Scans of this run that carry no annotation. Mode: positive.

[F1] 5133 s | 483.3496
Peak m/z	rel_int
227.1874	24
255.2505	9
329.2119	15
343.2388	21
423.2415	17
425.2676	15
437.6527	10
441.5004	21
465.4691	100
466.4500	47

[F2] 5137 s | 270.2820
Peak m/z	rel_int
158.0669	100
210.1524	5
234.1781	4
252.1980	20
253.1186	8

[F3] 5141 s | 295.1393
Peak m/z	rel_int
211.2289	13
235.0694	22
236.1477	13
237.1328	31
251.1273	13
253.0497	14
259.3068	13
263.3207	29
277.1295	100
278.1697	32

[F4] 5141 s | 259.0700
Peak m/z	rel_int
114.9149	6
116.9694	1
121.0299	1
143.0209	1
156.9621	6
175.1123	2
217.0201	9
240.2704	1
247.9022	1
259.0676	100

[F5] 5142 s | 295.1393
Peak m/z	rel_int
179.1248	9
221.2333	7
235.1709	32
236.2093	7
237.2004	21
245.2731	8
249.3129	12
253.2460	11
263.3231	11
277.2592	100

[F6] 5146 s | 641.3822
Peak m/z	rel_int
195.0890	95
283.2494	55
405.2823	25
563.4305	20
581.3800	21
583.5095	29
606.4306	36
622.7595	20
623.5703	87
624.4602	100

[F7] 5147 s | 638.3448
Peak m/z	rel_int
393.0900	9
394.0919	9
525.1835	10
526.1883	31
581.2491	15
582.2516	100

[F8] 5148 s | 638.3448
Peak m/z	rel_int
581.1801	20
582.2513	100
583.3370	6
621.2793	31

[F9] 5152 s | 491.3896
Peak m/z	rel_int
255.1730	12
379.3195	17
403.2166	12
431.2355	14
449.7325	14
453.1803	15
455.2172	37
473.3884	100
474.3258	17
482.9166	13

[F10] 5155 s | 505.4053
Peak m/z	rel_int
223.2320	14
255.2845	15
269.0923	20
281.1184	17
283.2125	22
445.2444	16
447.2635	27
478.3451	32
487.4378	100
488.3611	74

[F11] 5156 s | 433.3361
Peak m/z	rel_int
85.1039	27
127.0995	35
141.1626	43
148.9888	11
275.1271	48
289.0911	54
293.1589	14
307.2098	12
320.9026	100
322.9099	68

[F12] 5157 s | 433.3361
Peak m/z	rel_int
85.0794	16
127.0464	23
141.1012	18
210.9318	13
275.0642	35
289.2210	30
293.0708	10
318.8716	13
320.8812	100
322.8838	75

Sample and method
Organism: Mus musculus
MS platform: LTQ Orbitrap Velos
Preparation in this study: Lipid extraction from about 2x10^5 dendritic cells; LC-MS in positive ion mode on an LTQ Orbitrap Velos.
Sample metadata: method: lipidomics, positive mode, LTQ Orbitrap Velos; treatment: West Nile virus wild type (WNV-NY); material: dendritic cells; time: 4 h
Title: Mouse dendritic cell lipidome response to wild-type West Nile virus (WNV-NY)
